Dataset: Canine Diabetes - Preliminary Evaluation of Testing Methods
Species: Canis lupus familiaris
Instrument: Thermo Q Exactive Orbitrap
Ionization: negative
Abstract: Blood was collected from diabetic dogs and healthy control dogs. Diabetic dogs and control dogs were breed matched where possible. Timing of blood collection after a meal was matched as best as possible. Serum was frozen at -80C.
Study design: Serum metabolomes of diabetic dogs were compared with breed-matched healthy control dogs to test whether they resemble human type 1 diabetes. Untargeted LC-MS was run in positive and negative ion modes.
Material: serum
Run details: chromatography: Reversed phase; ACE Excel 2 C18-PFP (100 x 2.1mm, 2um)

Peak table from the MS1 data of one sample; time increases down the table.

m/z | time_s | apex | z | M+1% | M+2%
177.0041 | 53 | 1.1e5 | - | - | -
355.0667 | 53 | 1.0e5 | - | - | -
538.2046 | 53 | 8.5e4 | - | - | -
181.0618 | 54 | 5.2e5 | 1 | 9 | -
310.0528 | 54 | 4.3e5 | 1 | 11 | -
131.0593 | 54 | 2.2e5 | - | - | -
133.0810 | 54 | 2.2e5 | - | - | -
314.0997 | 54 | 1.5e5 | - | - | -
250.0108 | 54 | 1.2e5 | - | - | -
469.1535 | 54 | 1.1e5 | - | - | -
133.9917 | 54 | 1.1e5 | - | - | -
441.1220 | 54 | 9.8e4 | - | - | -
785.4094 | 54 | 9.1e4 | - | - | -
523.2701 | 54 | 7.9e4 | - | - | -
450.1600 | 54 | 7.8e4 | - | - | -
242.0394 | 54 | 6.3e5 | 1 | 5 | -
690.3170 | 54 | 3.0e5 | 1 | 31 | 40
150.0230 | 54 | 3.0e5 | - | - | -
351.1269 | 54 | 2.9e5 | 1 | 14 | -
392.2010 | 54 | 2.8e5 | 1 | 16 | -
134.0282 | 54 | 2.5e5 | - | - | -
744.3350 | 54 | 2.5e5 | 1 | 30 | -
559.2472 | 54 | 2.3e5 | 1 | 22 | 31
654.3401 | 54 | 1.7e5 | 1 | 38 | -
148.9546 | 54 | 1.4e5 | - | - | -
310.1256 | 54 | 1.2e5 | - | - | -
359.0980 | 54 | 8.5e4 | - | - | -
875.4052 | 54 | 7.5e4 | - | - | -
482.1969 | 54 | 7.2e4 | - | - | -
220.0573 | 54 | 5.4e5 | 1 | 7 | -
174.0519 | 54 | 2.3e5 | - | - | -
260.0200 | 54 | 2.3e5 | - | - | -
613.2663 | 54 | 2.1e5 | 1 | 27 | -
264.0473 | 54 | 1.4e5 | - | - | -
149.0026 | 54 | 1.4e5 | - | - | -
345.0835 | 54 | 1.3e5 | - | - | -
228.0296 | 54 | 7.8e4 | - | - | -
512.1511 | 54 | 7.5e4 | - | - | -
132.9951 | 54 | 1.1e5 | - | - | -
267.0720 | 54 | 8.6e4 | - | - | -
186.9554 | 54 | 1.9e5 | - | - | -
594.1735 | 54 | 7.9e4 | - | - | -
364.0997 | 54 | 7.8e4 | - | - | -
152.0439 | 55 | 2.0e5 | - | - | -
234.0726 | 55 | 1.1e5 | - | - | -
380.0833 | 55 | 9.4e4 | - | - | -
304.0097 | 55 | 8.2e4 | - | - | -
224.0805 | 55 | 1.6e5 | - | - | -
290.0880 | 55 | 1.2e5 | - | - | -
246.0624 | 55 | 1.0e5 | - | - | -
256.0550 | 55 | 8.2e4 | - | - | -
288.1061 | 55 | 7.4e4 | - | - | -
114.0310 | 55 | 7.3e4 | - | - | -
223.0239 | 55 | 3.5e5 | - | - | -
112.0516 | 55 | 2.7e5 | - | - | -
278.0995 | 55 | 1.6e5 | - | - | -
220.0823 | 55 | 1.2e5 | - | - | -
277.0425 | 55 | 5.7e5 | 1 | 8 | -
291.0581 | 55 | 1.4e5 | - | - | -
243.0276 | 55 | 9.6e4 | - | - | -
148.0289 | 55 | 8.2e4 | - | - | -
458.2137 | 55 | 7.4e4 | - | - | -
225.0213 | 55 | 1.1e5 | - | - | -
130.9986 | 55 | 1.1e5 | - | - | -
256.0916 | 55 | 1.0e5 | - | - | -
182.0458 | 56 | 8.3e4 | - | - | -
488.2493 | 56 | 1.3e5 | 1 | 11 | 28
632.2627 | 56 | 1.3e5 | 1 | 31 | -
542.2677 | 56 | 9.0e4 | - | - | -
452.2720 | 56 | 7.7e4 | - | - | -
308.0519 | 56 | 7.5e4 | - | - | -
362.0706 | 56 | 2.4e5 | - | - | -
348.0596 | 56 | 2.3e5 | 1 | 12 | -
349.2092 | 56 | 1.2e5 | - | - | -
182.0571 | 56 | 1.1e5 | - | - | -
318.1418 | 56 | 8.9e4 | - | - | -
452.0660 | 56 | 8.3e4 | - | - | -
264.1087 | 56 | 5.0e5 | 1 | 12 | -
174.0772 | 56 | 2.1e5 | - | - | -
357.1795 | 56 | 2.0e5 | - | - | -
662.2991 | 56 | 1.8e5 | 1 | 33 | -
318.0803 | 56 | 1.1e5 | - | - | -
264.0618 | 56 | 1.0e5 | - | - | -
277.0204 | 56 | 8.1e4 | - | - | -
367.2083 | 56 | 2.2e5 | 1 | 18 | -
528.3136 | 56 | 2.2e5 | 1 | 26 | -
104.0351 | 56 | 2.1e5 | - | - | -
88.8991 | 56 | 8.7e4 | - | - | -
752.2938 | 56 | 8.0e4 | 1 | 29 | -
74.0241 | 56 | 7.3e4 | - | - | -
208.9857 | 57 | 6.3e5 | 1 | 9 | 34
258.0644 | 57 | 5.6e5 | 1 | 9 | -
274.0907 | 57 | 2.3e5 | 1 | 11 | -
368.0835 | 57 | 2.2e5 | 1 | 12 | -
572.3031 | 57 | 1.9e5 | 1 | 25 | -
518.2850 | 57 | 1.5e5 | 1 | 25 | 28
368.1191 | 57 | 1.0e5 | - | - | -
287.0017 | 57 | 8.9e4 | - | - | -
142.9986 | 57 | 4.9e5 | 1 | 7 | -
293.0516 | 57 | 2.6e5 | 1 | 16 | -
